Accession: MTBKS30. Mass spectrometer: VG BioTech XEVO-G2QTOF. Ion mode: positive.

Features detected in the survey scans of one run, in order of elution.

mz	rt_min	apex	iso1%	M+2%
338.334	12.00	4.7e2	-	-
838.571	12.00	4.3e2	-	-
351.185	12.00	3.8e2	-	-
240.163	12.00	2.8e2	-	-
171.151	12.00	4.5e2	-	-
749.509	12.01	6.2e2	29	-
881.582	12.01	5.2e2	-	-
236.143	12.01	3.8e2	-	-
705.494	12.01	7.2e2	-	-
351.198	12.01	3.6e2	-	-
234.961	12.01	3.5e2	-	-
367.188	12.01	3.9e2	-	-
925.645	12.01	3.3e2	-	-
289.139	12.01	4.9e2	-	-
793.560	12.01	4.5e2	-	-
573.411	12.02	5.0e2	-	-
925.627	12.02	3.5e2	-	-
111.019	12.02	3.3e2	-	-
881.615	12.02	3.1e2	-	-
240.159	12.02	2.8e2	-	-
399.188	12.02	2.7e2	-	-
236.963	12.02	3.7e2	-	-
705.467	12.03	4.2e2	-	-
529.386	12.03	3.9e2	-	-
526.323	12.03	2.8e2	76	-
837.580	12.03	5.5e2	-	-
289.143	12.03	5.1e2	-	-
749.514	12.03	5.4e2	-	-
485.350	12.03	4.9e2	-	-
124.084	12.04	5.3e2	-	-
617.427	12.04	3.5e2	-	-
881.589	12.04	3.4e2	37	51
381.171	12.04	2.9e2	-	-
225.173	12.04	2.7e2	-	-
504.318	12.04	2.7e2	-	-
363.149	12.04	3.5e2	-	-
838.580	12.04	3.4e2	-	-
441.340	12.04	2.9e2	-	-
365.171	12.04	5.5e2	-	-
351.194	12.04	4.5e2	-	-
706.509	12.04	2.8e2	-	-
236.145	12.04	2.8e2	-	-
596.508	12.04	3.8e2	-	-
881.611	12.04	3.3e2	-	-
289.139	12.05	5.2e2	-	-
485.358	12.05	3.9e2	-	-
112.086	12.05	3.5e2	-	-
573.420	12.05	3.3e2	-	-
837.553	12.05	2.9e2	75	-
529.388	12.06	4.5e2	-	-
573.404	12.06	3.2e2	-	-
236.965	12.06	3.4e2	-	-
335.197	12.06	5.9e2	-	-
289.145	12.06	5.0e2	-	-
234.962	12.07	4.9e2	-	-
363.152	12.07	3.4e2	-	-
705.489	12.07	5.6e2	-	-
351.193	12.07	4.9e2	-	-
254.153	12.07	4.5e2	-	-
353.207	12.07	2.8e2	-	-
749.520	12.07	4.1e2	-	-
573.417	12.07	3.7e2	-	-
353.213	12.08	2.9e2	-	-
236.962	12.08	4.1e2	-	-
441.330	12.08	2.8e2	-	-
289.140	12.08	6.6e2	-	-
234.959	12.08	3.2e2	-	-
467.329	12.08	3.2e2	-	-
338.342	12.09	5.6e2	-	-
236.966	12.09	3.9e2	-	-
128.111	12.09	4.0e2	-	-
367.191	12.09	3.8e2	-	-
171.155	12.09	2.8e2	-	-
289.147	12.10	4.1e2	-	-
236.140	12.10	3.2e2	-	-
111.017	12.10	2.8e2	-	-
225.167	12.10	3.1e2	-	-
254.153	12.10	3.7e2	-	-
111.021	12.10	3.4e2	-	-
367.187	12.11	3.6e2	-	-
136.020	12.11	3.1e2	-	-
236.144	12.12	3.9e2	-	-
289.142	12.12	5.6e2	-	-
467.334	12.13	3.0e2	-	-
466.327	12.13	5.4e2	-	-
349.171	12.13	4.0e2	-	-
170.095	12.13	3.0e2	-	-
236.149	12.13	2.8e2	-	-
189.959	12.13	3.0e2	-	-
466.338	12.14	7.2e2	-	-
104.107	12.14	7.2e2	-	-
335.195	12.14	4.4e2	-	-
338.341	12.14	3.8e2	-	-
428.380	12.14	3.4e2	-	-
353.213	12.14	3.2e2	-	-
254.150	12.14	2.8e2	-	-
112.088	12.15	3.3e2	-	-
235.180	12.15	3.1e2	-	-
236.141	12.15	3.6e2	-	-
289.142	12.15	5.6e2	-	-
254.151	12.16	3.9e2	27	-
146.976	12.16	3.3e2	-	-
225.169	12.16	2.9e2	-	-
525.215	12.16	2.8e2	-	-
427.376	12.16	6.9e2	-	-
349.172	12.16	4.1e2	-	-
365.177	12.16	2.9e2	-	-
171.149	12.16	6.1e2	-	-
349.179	12.16	5.8e2	-	-
146.984	12.17	3.2e2	-	-
111.020	12.17	3.4e2	-	-
466.333	12.18	5.1e2	-	-
236.147	12.18	3.1e2	-	-
233.078	12.18	2.8e2	-	-
349.178	12.19	5.9e2	31	-
146.980	12.19	5.5e2	-	-
466.343	12.20	3.7e2	-	-
240.159	12.20	3.6e2	-	-
100.075	12.20	3.4e2	-	-
289.138	12.20	3.2e2	-	-
254.155	12.21	3.8e2	-	-
349.168	12.21	3.7e2	-	-
365.168	12.21	3.1e2	-	-
351.193	12.21	4.8e2	-	-
289.141	12.22	6.4e2	13	-
335.196	12.22	5.6e2	-	-
171.149	12.22	6.7e2	-	-
146.982	12.23	4.4e2	-	-
351.200	12.23	2.8e2	-	-
349.175	12.23	5.6e2	-	-
381.159	12.23	2.7e2	-	-
365.173	12.24	4.7e2	-	-
335.206	12.25	4.0e2	-	-
146.980	12.25	5.5e2	-	-
367.192	12.25	3.7e2	-	-
236.964	12.25	5.8e2	-	-
189.959	12.25	3.1e2	-	-
351.189	12.25	6.1e2	-	-
367.184	12.26	4.0e2	-	-
289.142	12.26	5.8e2	-	-
335.200	12.26	5.5e2	-	-
170.096	12.26	2.8e2	-	-
353.207	12.26	2.9e2	-	-
236.958	12.26	3.4e2	-	-
251.185	12.26	2.9e2	-	-
354.413	12.27	3.0e2	-	-
338.346	12.27	3.0e2	-	-
525.229	12.27	3.0e2	-	-
112.086	12.27	3.6e2	-	-
289.142	12.27	5.9e2	-	-
158.117	12.27	2.8e2	-	-
353.213	12.27	3.3e2	-	-
254.158	12.27	3.1e2	-	-
349.172	12.27	4.7e2	-	-
236.142	12.28	4.5e2	-	-
171.151	12.28	5.1e2	-	-
367.178	12.28	3.0e2	-	-
354.407	12.28	3.5e2	-	-
226.181	12.28	3.4e2	-	-
381.166	12.28	2.8e2	-	-
236.962	12.29	6.1e2	-	-
171.148	12.29	5.8e2	-	-
353.204	12.30	2.9e2	-	-
104.103	12.30	2.8e2	-	-
254.151	12.30	4.1e2	19	-
170.095	12.30	2.8e2	-	-
465.329	12.31	3.1e2	-	-
349.177	12.31	6.2e2	-	-
365.174	12.32	3.5e2	-	-
171.149	12.32	5.6e2	-	-
225.170	12.32	2.9e2	-	-
234.964	12.33	5.8e2	-	-
351.193	12.33	4.7e2	-	-
171.149	12.33	5.2e2	-	-
236.963	12.33	4.4e2	-	-
365.160	12.33	3.7e2	-	-
254.156	12.33	3.1e2	-	-
349.174	12.33	4.1e2	-	-
335.203	12.34	4.7e2	-	-
130.159	12.34	6.9e2	-	-
236.960	12.34	4.6e2	-	-
365.165	12.34	3.7e2	-	-
353.213	12.34	3.6e2	-	-
111.019	12.34	3.0e2	-	-
367.186	12.34	3.7e2	-	-
353.204	12.34	3.5e2	-	-
171.146	12.35	5.1e2	-	-
225.167	12.35	3.0e2	-	-
187.125	12.35	2.9e2	-	-
335.199	12.35	6.1e2	-	-
236.962	12.35	4.4e2	-	-
112.087	12.35	3.3e2	-	-
226.177	12.35	2.7e2	-	-
234.962	12.36	5.4e2	-	-
153.135	12.36	4.4e2	-	-
338.343	12.36	3.3e2	-	-
240.156	12.36	2.7e2	-	-
289.140	12.36	4.3e2	-	-
236.966	12.36	3.9e2	-	-
130.155	12.36	3.9e2	-	-
353.204	12.37	2.7e2	-	-
234.965	12.37	6.2e2	-	-
236.143	12.37	4.5e2	-	-
365.170	12.37	2.8e2	-	-
349.176	12.38	5.0e2	-	-
254.154	12.38	3.8e2	-	-
234.961	12.38	5.4e2	-	-
399.193	12.39	3.2e2	-	-
226.182	12.39	3.1e2	-	-
104.110	12.40	3.6e2	-	-
366.370	12.40	3.4e2	-	-
363.155	12.40	3.8e2	-	-
367.189	12.41	5.0e2	-	-
171.149	12.41	5.5e2	-	-
182.190	12.41	3.0e2	-	-
254.150	12.41	3.2e2	-	-
560.100	12.42	2.9e2	-	-
112.087	12.42	3.3e2	-	-
349.178	12.42	6.1e2	-	-
136.020	12.42	2.9e2	-	-
236.962	12.42	5.7e2	11	-
351.191	12.42	4.2e2	-	-
536.160	12.43	4.4e2	-	-
233.077	12.43	3.2e2	-	-
560.092	12.43	2.9e2	-	-
569.353	12.44	3.9e2	-	-
233.079	12.44	3.0e2	-	-
240.157	12.44	3.5e2	-	-
569.369	12.44	4.8e2	33	-
365.165	12.44	2.7e2	-	-
236.142	12.45	4.1e2	-	-
100.075	12.45	2.9e2	-	-
559.102	12.46	5.8e2	-	-
236.965	12.46	4.1e2	-	-
289.138	12.46	4.8e2	-	-
335.201	12.46	4.7e2	-	-
351.198	12.46	3.6e2	22	-
537.168	12.48	3.4e2	-	-
171.148	12.48	6.2e2	-	-
367.188	12.48	4.0e2	-	-
353.209	12.49	3.3e2	-	-
146.975	12.49	2.8e2	-	-
254.155	12.49	5.2e2	-	-
558.094	12.49	5.6e2	-	-
560.097	12.49	3.1e2	20	-
340.351	12.49	2.7e2	-	-
559.090	12.50	4.7e2	-	-
226.181	12.50	2.9e2	-	-
351.192	12.50	4.5e2	-	-
236.144	12.50	3.8e2	-	-
124.083	12.51	5.4e2	-	-
354.409	12.51	3.8e2	-	-
349.177	12.51	5.6e2	-	-
381.166	12.51	2.9e2	-	-
236.966	12.52	5.0e2	-	-
558.087	12.52	3.4e2	-	-
170.091	12.52	2.7e2	-	-
234.963	12.52	6.2e2	-	-
130.161	12.52	4.1e2	-	-
335.197	12.53	4.7e2	-	-
289.138	12.53	3.8e2	-	-
367.184	12.53	3.3e2	-	-
189.960	12.53	3.2e2	-	-
254.153	12.53	4.2e2	-	-
245.112	12.53	6.0e2	-	-
365.169	12.54	5.1e2	-	-
558.094	12.54	3.9e2	-	-
559.099	12.54	3.7e2	-	-
289.143	12.54	5.7e2	-	-
363.155	12.54	3.6e2	-	-
236.962	12.55	6.1e2	-	-
351.187	12.55	3.5e2	-	-
335.198	12.55	5.8e2	-	-
234.966	12.55	5.5e2	-	-
171.150	12.55	5.1e2	-	-
207.158	12.56	3.3e2	-	-
124.090	12.56	4.4e2	-	-
367.191	12.56	3.6e2	-	-
557.106	12.56	4.0e2	-	-
349.178	12.56	5.7e2	-	-
354.411	12.56	3.2e2	-	-
289.141	12.57	5.9e2	-	-
100.076	12.57	3.0e2	-	-
254.155	12.58	4.9e2	-	-
236.143	12.58	4.0e2	-	-
365.176	12.58	2.9e2	-	-
254.152	12.58	5.9e2	-	-
112.088	12.58	4.1e2	-	-
353.209	12.58	3.9e2	-	-
335.207	12.58	3.4e2	-	-
111.020	12.58	3.4e2	-	-
236.963	12.59	5.9e2	-	-
365.163	12.59	3.3e2	-	-
202.181	12.59	3.1e2	-	-
351.189	12.59	4.0e2	-	-
130.159	12.59	6.8e2	-	-
236.148	12.59	4.0e2	-	-
367.185	12.60	4.0e2	-	-
171.147	12.60	5.1e2	-	-
399.191	12.60	3.2e2	-	-
349.175	12.60	6.8e2	-	-
335.200	12.61	5.3e2	-	-
351.194	12.61	3.8e2	-	-
385.202	12.61	2.8e2	-	-
234.964	12.61	6.4e2	-	-
182.186	12.61	2.8e2	-	-
236.142	12.62	4.1e2	-	-
153.136	12.63	6.8e2	-	-
112.087	12.63	7.0e2	-	-
225.170	12.64	3.5e2	-	-
240.162	12.64	3.4e2	-	-
171.152	12.64	3.4e2	-	-
182.190	12.64	2.8e2	-	-
367.183	12.64	4.1e2	-	-
236.962	12.64	6.7e2	6	-
225.167	12.64	3.9e2	-	-
351.198	12.65	3.4e2	-	-
335.197	12.66	5.7e2	-	-
351.187	12.66	3.2e2	-	-
365.166	12.66	3.6e2	-	-
233.078	12.66	3.0e2	-	-
240.159	12.66	2.8e2	-	-
226.180	12.66	2.7e2	-	-
170.097	12.66	2.7e2	-	-
351.195	12.67	4.4e2	-	-
158.119	12.67	3.3e2	-	-
353.207	12.68	2.8e2	-	-
349.183	12.68	4.2e2	-	-
254.152	12.68	3.5e2	-	-
363.153	12.68	3.3e2	-	-
143.124	12.68	2.9e2	-	-
171.150	12.68	4.6e2	-	-
236.143	12.68	3.4e2	-	-
335.201	12.70	6.1e2	-	-
171.147	12.70	4.5e2	-	-
367.189	12.70	3.8e2	-	-
365.175	12.70	2.7e2	-	-
236.140	12.71	2.8e2	-	-
335.196	12.71	4.9e2	-	-
130.156	12.71	2.8e2	-	-
367.185	12.71	4.7e2	-	-
234.962	12.72	7.0e2	-	-
236.963	12.72	5.6e2	-	-
349.178	12.72	5.4e2	-	-
171.148	12.72	4.6e2	-	-
351.191	12.73	3.5e2	-	-
367.195	12.73	2.7e2	-	-
231.099	12.73	2.8e2	-	-
143.125	12.74	3.0e2	-	-
233.080	12.74	2.8e2	-	-
525.225	12.74	2.7e2	-	-
245.114	12.74	7.0e2	-	-
335.200	12.74	5.7e2	-	-
279.096	12.74	2.9e2	-	-
158.116	12.75	4.3e2	-	-
245.111	12.75	4.2e2	-	-
153.139	12.75	4.1e2	-	-
367.188	12.76	3.6e2	-	-
254.153	12.76	3.1e2	-	-
351.191	12.76	5.1e2	-	-
289.143	12.76	4.9e2	-	-
245.116	12.77	6.8e2	-	-
335.194	12.77	3.2e2	-	-
158.118	12.77	6.6e2	-	-
243.884	12.77	6.4e2	-	-
633.125	12.77	5.6e2	-	-
341.898	12.77	5.0e2	-	-
201.973	12.77	4.1e2	-	-
354.922	12.77	6.1e2	-	-
286.905	12.77	5.6e2	-	-
438.045	12.77	5.2e2	-	-
275.991	12.77	4.8e2	-	-
153.032	12.77	4.6e2	-	-
321.129	12.77	4.4e2	-	-
411.098	12.77	4.4e2	-	-
302.058	12.77	4.0e2	-	-
453.210	12.77	3.6e2	-	-
393.052	12.77	3.6e2	-	-
172.985	12.77	3.3e2	-	-
449.113	12.77	3.1e2	-	-
240.164	12.77	2.7e2	-	-
110.008	12.78	5.8e2	-	-
409.177	12.78	5.5e2	-	-
226.012	12.78	5.0e2	-	-
118.086	12.78	3.9e2	-	-
497.237	12.78	3.4e2	-	-
425.149	12.78	3.2e2	-	-
302.065	12.78	5.6e2	-	-
221.992	12.78	5.4e2	-	-
337.088	12.78	5.3e2	-	-
98.959	12.78	5.1e2	-	-
92.502	12.78	4.8e2	-	-
85.030	12.78	3.7e2	-	-
88.076	12.78	2.8e2	-	-
94.544	12.78	2.7e2	-	-
449.104	12.78	4.6e2	-	-
438.051	12.78	4.0e2	-	-
203.564	12.78	4.0e2	-	-
134.046	12.78	3.9e2	-	-
251.142	12.78	3.8e2	-	-
